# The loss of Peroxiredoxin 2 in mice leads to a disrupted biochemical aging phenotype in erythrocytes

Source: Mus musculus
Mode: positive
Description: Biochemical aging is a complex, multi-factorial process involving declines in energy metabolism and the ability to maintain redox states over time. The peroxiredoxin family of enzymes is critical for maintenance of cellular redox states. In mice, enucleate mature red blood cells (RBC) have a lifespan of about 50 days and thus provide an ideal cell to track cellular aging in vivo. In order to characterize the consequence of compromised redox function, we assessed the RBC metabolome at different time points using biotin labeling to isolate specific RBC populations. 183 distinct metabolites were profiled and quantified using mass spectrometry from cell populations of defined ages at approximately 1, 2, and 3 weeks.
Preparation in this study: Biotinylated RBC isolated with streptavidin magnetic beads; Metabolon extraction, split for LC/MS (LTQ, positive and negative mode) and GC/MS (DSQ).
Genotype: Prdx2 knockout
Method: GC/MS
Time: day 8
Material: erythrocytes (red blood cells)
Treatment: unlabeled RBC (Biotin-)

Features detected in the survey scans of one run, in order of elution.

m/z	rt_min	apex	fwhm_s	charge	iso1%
326.0	16.95	1.1e5	3	-	-
134.2	16.96	7.9e4	4	-	-
58.9	16.96	7.8e4	1	-	-
401.1	16.96	7.5e4	8	-	-
431.0	16.97	7.5e4	2	1	45
146.2	16.97	7.4e4	2	-	-
119.0	16.98	1.2e5	3	-	-
284.2	16.98	7.3e4	5	-	-
204.3	16.98	8.3e4	3	-	-
132.8	16.98	1.4e5	2	-	-
251.1	16.98	8.6e4	3	-	-
210.2	16.98	8.5e4	2	-	-
59.1	16.99	1.1e5	3	-	-
416.2	17.00	7.2e4	4	-	-
194.1	17.00	8.0e4	3	-	-
206.1	17.01	3.3e5	2	-	-
325.1	17.01	1.8e5	4	-	-
176.9	17.01	1.5e5	1	1	15
103.0	17.01	7.3e4	1	-	-
220.9	17.02	1.4e5	2	-	-
222.2	17.02	8.5e4	2	-	-
149.1	17.03	1.0e5	1	-	-
328.1	17.03	8.6e4	2	-	-
197.2	17.04	7.4e4	4	-	-
190.1	17.04	8.8e4	4	-	-
194.1	17.04	7.8e4	1	-	-
134.1	17.04	7.0e4	1	-	-
219.2	17.05	8.2e4	1	-	-
354.4	17.05	7.4e4	2	-	-
97.0	17.06	7.7e4	1	-	-
96.3	17.06	1.8e5	3	-	-
280.3	17.06	1.6e5	2	-	-
204.4	17.06	1.2e5	4	-	-
205.2	17.07	1.7e5	9	-	-
222.3	17.07	7.3e4	2	-	-
220.8	17.08	1.1e5	2	-	-
103.0	17.08	7.9e4	1	-	-
295.2	17.08	7.0e4	2	-	-
269.0	17.09	7.5e4	2	-	-
95.7	17.09	1.3e5	3	-	-
